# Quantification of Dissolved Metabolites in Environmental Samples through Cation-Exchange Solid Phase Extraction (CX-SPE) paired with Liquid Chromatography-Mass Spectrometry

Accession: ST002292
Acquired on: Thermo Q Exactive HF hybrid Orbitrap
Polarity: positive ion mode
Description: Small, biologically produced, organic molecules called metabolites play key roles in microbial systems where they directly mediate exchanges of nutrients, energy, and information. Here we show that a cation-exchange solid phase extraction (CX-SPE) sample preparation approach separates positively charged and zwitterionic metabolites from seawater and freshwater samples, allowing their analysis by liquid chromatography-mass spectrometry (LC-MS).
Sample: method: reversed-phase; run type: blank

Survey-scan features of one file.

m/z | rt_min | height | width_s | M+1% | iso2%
311.944 | 8.49 | 3.9e4 | 76 | - | -
209.077 | 8.49 | 1.3e5 | 2 | - | -
101.980 | 8.49 | 5.5e4 | 2 | - | -
222.530 | 8.49 | 5.2e4 | 4 | - | -
201.560 | 8.51 | 6.5e4 | 10 | - | -
331.133 | 8.52 | 1.1e5 | 4 | - | -
181.014 | 8.52 | 4.3e4 | 9 | - | -
102.014 | 8.52 | 3.0e5 | 17 | - | -
102.092 | 8.53 | 1.7e5 | 4 | - | -
412.176 | 8.53 | 4.3e4 | 4 | - | -
94.546 | 8.54 | 1.3e5 | 9 | - | -
269.211 | 8.54 | 4.6e4 | 8 | - | -
193.610 | 8.55 | 8.5e4 | 3 | - | -
189.607 | 8.55 | 8.2e4 | 3 | - | -
217.180 | 8.55 | 3.8e4 | 3 | - | -
199.169 | 8.55 | 1.7e5 | 3 | 14 | -
111.117 | 8.55 | 1.0e5 | 3 | - | -
209.060 | 8.55 | 6.7e4 | 3 | - | -
222.529 | 8.55 | 6.5e4 | 11 | - | -
102.088 | 8.55 | 4.1e4 | 7 | - | -
199.566 | 8.55 | 3.9e4 | 15 | - | -
101.980 | 8.56 | 5.0e4 | 6 | - | -
167.549 | 8.56 | 1.4e5 | 16 | - | -
246.149 | 8.57 | 4.5e4 | 3 | - | -
131.553 | 8.57 | 4.1e4 | 6 | - | -
268.180 | 8.57 | 3.8e4 | 4 | - | -
124.041 | 8.57 | 1.3e5 | 5 | - | -
102.028 | 8.58 | 6.7e4 | 2 | - | -
225.185 | 8.58 | 4.7e4 | 4 | - | -
153.128 | 8.58 | 4.8e4 | 4 | - | -
345.170 | 8.58 | 4.5e4 | 4 | - | -
347.128 | 8.59 | 4.1e4 | 3 | - | -
295.227 | 8.59 | 2.0e5 | 5 | 20 | -
376.270 | 8.59 | 1.7e5 | 4 | 22 | -
311.186 | 8.59 | 1.2e5 | 9 | - | -
277.217 | 8.60 | 8.6e4 | 5 | - | -
285.156 | 8.60 | 6.0e4 | 2 | - | -
209.190 | 8.60 | 4.2e4 | 10 | - | -
167.107 | 8.60 | 4.1e4 | 11 | - | -
171.138 | 8.60 | 4.0e4 | 4 | - | -
